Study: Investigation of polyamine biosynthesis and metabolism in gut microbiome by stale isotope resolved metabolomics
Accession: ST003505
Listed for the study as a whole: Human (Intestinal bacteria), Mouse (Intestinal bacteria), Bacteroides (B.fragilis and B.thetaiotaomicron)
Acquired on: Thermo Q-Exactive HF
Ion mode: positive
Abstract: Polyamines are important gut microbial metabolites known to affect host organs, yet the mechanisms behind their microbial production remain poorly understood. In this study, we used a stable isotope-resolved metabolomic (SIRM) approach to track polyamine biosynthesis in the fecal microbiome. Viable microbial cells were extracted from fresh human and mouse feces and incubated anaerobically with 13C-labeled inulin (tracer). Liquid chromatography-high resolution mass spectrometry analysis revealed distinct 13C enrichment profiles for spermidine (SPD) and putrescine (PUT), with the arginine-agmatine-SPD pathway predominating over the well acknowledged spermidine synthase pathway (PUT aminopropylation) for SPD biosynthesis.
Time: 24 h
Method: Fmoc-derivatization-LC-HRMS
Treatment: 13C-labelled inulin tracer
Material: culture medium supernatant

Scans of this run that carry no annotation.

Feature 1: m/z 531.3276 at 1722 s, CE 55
strong (>30%): 268.256 215.774 118.957 96.091 88.116 85.117

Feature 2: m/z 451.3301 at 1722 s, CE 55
strong (>30%): 426.217 417.325 384.665 124.077 112.135 93.957

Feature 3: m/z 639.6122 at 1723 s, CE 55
strong (>30%): 636.484 405.514 97.401 89.658 59.602 57.558

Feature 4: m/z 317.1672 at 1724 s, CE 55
strong (>30%): 265.521 211.744 198.951 117.661 55.132 51.566

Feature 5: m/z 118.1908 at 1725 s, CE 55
strong (>30%): 116.174 86.232 78.090 52.008

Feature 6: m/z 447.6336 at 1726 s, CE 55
strong (>30%): 279.457 273.504 258.567 194.871 180.103 157.689 156.305 112.111 93.803 55.869 54.852

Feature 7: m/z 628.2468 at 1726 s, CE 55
strong (>30%): 215.112 136.803 97.685 87.704 70.113 60.213 58.712

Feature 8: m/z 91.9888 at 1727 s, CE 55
strong (>30%): 87.071 83.016 77.854 74.551

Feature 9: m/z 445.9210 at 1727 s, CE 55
strong (>30%): 275.446 199.676 109.616 100.401 62.191 52.786

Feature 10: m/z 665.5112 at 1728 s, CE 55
strong (>30%): 547.206 219.554 162.866 104.133 70.514 63.753

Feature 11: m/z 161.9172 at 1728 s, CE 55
strong (>30%): 156.872 143.429 119.427 91.081 69.475 67.284 65.159 64.643 60.338 58.360

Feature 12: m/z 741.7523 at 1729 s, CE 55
strong (>30%): 565.268 429.186 268.016 222.906 135.974

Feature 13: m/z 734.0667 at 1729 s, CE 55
strong (>30%): 658.915 276.279 219.647 79.833 79.292 67.221 56.248 54.611 53.837 53.520 52.538

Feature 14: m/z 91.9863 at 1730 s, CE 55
strong (>30%): 77.587 73.445 72.281 68.926 62.776 62.485 60.677 53.171

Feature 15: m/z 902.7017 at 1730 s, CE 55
strong (>30%): 330.375 280.852 187.202 101.936 66.038

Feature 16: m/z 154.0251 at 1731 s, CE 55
strong (>30%): 134.820 133.058 109.540 101.637 65.198 56.438

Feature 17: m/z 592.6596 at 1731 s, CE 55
strong (>30%): 580.763 460.416 366.170 62.915

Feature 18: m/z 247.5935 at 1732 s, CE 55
strong (>30%): 166.923 155.307 102.451 94.472 85.826 85.641 79.826 77.972 66.415 63.073 58.132 55.652

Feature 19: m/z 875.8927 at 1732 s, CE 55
strong (>30%): 622.424 445.752 420.798 397.969 363.947

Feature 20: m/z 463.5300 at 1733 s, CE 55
strong (>30%): 244.719 241.263 191.464 125.233 101.847 95.630 82.824 81.788 76.981 71.473 67.283 56.659 54.468

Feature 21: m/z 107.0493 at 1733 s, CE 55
strong (>30%): 94.872 93.101 76.415 62.634 60.312 57.758 54.781

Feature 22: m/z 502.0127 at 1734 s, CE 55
strong (>30%): 346.323 269.717 171.655 137.466 125.485 88.843 84.464 60.102 57.648 55.147 54.499

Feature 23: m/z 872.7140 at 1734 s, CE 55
strong (>30%): 537.688 386.096 196.769 124.399 120.525 96.817

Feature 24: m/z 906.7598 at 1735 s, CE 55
strong (>30%): 458.800 273.864 185.858 151.129 104.001 89.044 66.048

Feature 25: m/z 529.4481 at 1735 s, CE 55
strong (>30%): 497.958 234.983 116.106 106.131

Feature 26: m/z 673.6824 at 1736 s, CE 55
strong (>30%): 224.045 130.853 97.015 58.927 55.073 55.070 53.993 50.026

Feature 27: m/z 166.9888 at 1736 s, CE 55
strong (>30%): 115.847 59.471

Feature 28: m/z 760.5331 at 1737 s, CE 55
strong (>30%): 611.744 488.486 185.815 59.090

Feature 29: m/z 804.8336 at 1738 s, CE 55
strong (>30%): 231.363 154.492 147.987 123.163 70.157 64.229 62.860 62.163

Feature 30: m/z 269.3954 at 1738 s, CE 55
strong (>30%): 120.147 94.795 79.972 79.742 72.208 61.178 56.226 54.576 53.081
